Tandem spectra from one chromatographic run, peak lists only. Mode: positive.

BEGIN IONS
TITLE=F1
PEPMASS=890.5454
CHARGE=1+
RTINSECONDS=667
86.097 21
91.932 2
125.000 11
184.074 100
185.077 7
198.089 2
890.546 12
END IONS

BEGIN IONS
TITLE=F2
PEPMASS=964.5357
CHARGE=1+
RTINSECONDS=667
71.074 3
86.097 28
91.932 6
125.000 13
146.982 4
184.074 100
185.077 5
709.540 8
828.556 2
906.547 3
964.546 19
END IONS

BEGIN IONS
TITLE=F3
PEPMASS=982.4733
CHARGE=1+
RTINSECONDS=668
71.073 2
86.097 26
91.931 4
125.000 14
184.074 100
185.077 5
198.090 4
946.514 3
END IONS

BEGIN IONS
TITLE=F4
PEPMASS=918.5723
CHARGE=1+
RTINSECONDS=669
86.096 22
125.000 10
146.982 9
184.074 100
185.077 3
198.090 3
625.502 6
626.505 4
END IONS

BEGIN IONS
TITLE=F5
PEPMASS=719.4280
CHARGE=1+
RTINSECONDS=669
79.938 4
86.097 18
91.927 3
91.934 6
125.000 11
184.074 100
719.426 72
END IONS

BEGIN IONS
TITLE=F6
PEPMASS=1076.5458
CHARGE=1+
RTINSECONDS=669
86.097 23
98.985 3
104.108 2
125.000 13
184.074 100
185.077 5
1076.550 24
END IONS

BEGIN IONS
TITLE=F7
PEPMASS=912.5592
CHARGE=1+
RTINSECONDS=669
71.074 3
86.097 24
91.929 4
125.000 11
146.982 2
184.074 100
185.077 6
198.090 6
912.551 12
END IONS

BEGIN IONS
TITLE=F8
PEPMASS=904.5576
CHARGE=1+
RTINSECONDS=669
86.097 18
91.930 4
125.000 10
184.074 100
185.077 3
END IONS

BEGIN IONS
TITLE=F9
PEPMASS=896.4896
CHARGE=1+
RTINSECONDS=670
86.097 21
125.000 11
184.074 100
185.077 5
896.493 11
END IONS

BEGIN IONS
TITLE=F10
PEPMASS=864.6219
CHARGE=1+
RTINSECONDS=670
60.082 3
86.097 17
125.000 9
184.074 100
185.077 4
806.571 13
807.572 4
END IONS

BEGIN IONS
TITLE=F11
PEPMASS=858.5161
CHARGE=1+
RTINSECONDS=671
60.081 3
86.097 21
91.933 9
125.000 12
184.074 100
185.077 6
END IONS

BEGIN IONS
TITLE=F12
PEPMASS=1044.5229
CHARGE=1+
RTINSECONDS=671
86.097 27
125.000 14
184.074 100
185.077 6
198.089 6
986.486 5
1044.528 22
END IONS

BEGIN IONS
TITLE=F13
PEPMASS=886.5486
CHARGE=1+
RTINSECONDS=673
71.074 2
86.097 21
125.000 10
184.074 100
185.077 4
198.089 5
756.555 2
828.508 3
886.550 16
END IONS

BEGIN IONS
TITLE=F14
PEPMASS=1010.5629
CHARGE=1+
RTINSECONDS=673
71.074 3
86.097 22
104.108 2
125.000 13
184.074 100
185.077 5
198.089 3
974.589 4
1010.576 11
END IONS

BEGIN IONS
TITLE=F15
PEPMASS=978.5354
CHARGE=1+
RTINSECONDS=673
86.097 21
91.931 3
104.107 2
125.000 13
184.074 100
185.078 6
198.090 4
919.580 4
920.579 9
921.565 2
978.545 8
END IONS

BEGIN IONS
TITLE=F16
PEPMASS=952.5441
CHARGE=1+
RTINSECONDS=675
71.074 2
86.097 20
91.929 3
125.000 11
184.074 100
185.077 4
894.494 24
895.499 9
END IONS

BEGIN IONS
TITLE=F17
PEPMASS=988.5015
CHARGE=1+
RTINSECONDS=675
71.074 2
86.097 24
91.932 3
98.984 2
104.107 2
125.000 13
184.074 100
185.077 6
920.466 2
988.493 16
END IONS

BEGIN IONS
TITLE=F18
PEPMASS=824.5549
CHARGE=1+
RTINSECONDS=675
60.082 4
86.097 18
125.000 9
184.074 100
185.077 4
824.558 11
END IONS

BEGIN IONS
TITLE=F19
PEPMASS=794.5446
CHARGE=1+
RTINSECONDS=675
60.082 3
86.097 24
125.000 12
184.074 100
185.077 4
198.089 3
794.547 21
END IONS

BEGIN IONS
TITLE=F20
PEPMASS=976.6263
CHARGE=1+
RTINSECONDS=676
86.097 20
91.933 2
125.000 11
184.074 100
185.077 4
198.089 4
918.577 18
919.580 7
END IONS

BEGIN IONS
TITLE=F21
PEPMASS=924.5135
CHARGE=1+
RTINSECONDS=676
71.074 2
86.097 21
104.107 2
125.000 13
184.074 100
185.077 8
186.079 3
924.524 6
END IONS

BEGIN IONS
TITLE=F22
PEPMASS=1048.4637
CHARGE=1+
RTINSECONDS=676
86.097 30
91.931 7
125.000 16
184.074 100
185.077 5
198.090 6
990.453 3
1048.475 33
END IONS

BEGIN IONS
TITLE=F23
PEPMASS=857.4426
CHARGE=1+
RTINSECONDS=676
86.097 23
125.000 11
184.074 100
185.077 6
857.437 10
END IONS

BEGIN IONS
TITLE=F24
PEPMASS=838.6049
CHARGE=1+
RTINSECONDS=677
60.082 3
67.055 2
81.071 3
86.097 16
91.931 2
93.070 2
95.086 4
125.000 8
184.074 100
185.077 3
407.273 2
471.248 2
731.543 6
780.554 12
781.558 5
803.487 3
END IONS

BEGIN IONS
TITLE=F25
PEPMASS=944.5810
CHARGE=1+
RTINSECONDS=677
71.074 2
86.097 21
125.000 12
184.074 100
185.077 5
876.590 3
908.611 3
944.583 10
END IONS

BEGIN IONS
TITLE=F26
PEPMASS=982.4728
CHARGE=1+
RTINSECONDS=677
71.073 2
86.097 26
104.107 2
125.000 15
184.074 100
185.078 6
198.089 4
924.521 2
946.501 3
END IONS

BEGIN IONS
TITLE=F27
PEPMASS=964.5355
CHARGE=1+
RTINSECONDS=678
86.097 26
125.000 16
146.982 4
184.074 100
185.076 5
709.537 9
964.548 16
END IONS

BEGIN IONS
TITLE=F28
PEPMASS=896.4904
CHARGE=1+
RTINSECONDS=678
86.097 19
125.000 11
184.074 100
185.077 5
896.493 12
END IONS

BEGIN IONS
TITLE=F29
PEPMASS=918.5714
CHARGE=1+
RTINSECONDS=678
86.097 19
125.000 11
184.074 100
185.077 3
198.089 3
END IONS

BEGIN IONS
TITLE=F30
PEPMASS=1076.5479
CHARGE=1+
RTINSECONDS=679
86.097 21
98.985 4
125.000 14
184.074 100
185.077 7
1076.550 24
END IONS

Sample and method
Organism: Homo sapiens
Acquired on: Q-Exactive
Study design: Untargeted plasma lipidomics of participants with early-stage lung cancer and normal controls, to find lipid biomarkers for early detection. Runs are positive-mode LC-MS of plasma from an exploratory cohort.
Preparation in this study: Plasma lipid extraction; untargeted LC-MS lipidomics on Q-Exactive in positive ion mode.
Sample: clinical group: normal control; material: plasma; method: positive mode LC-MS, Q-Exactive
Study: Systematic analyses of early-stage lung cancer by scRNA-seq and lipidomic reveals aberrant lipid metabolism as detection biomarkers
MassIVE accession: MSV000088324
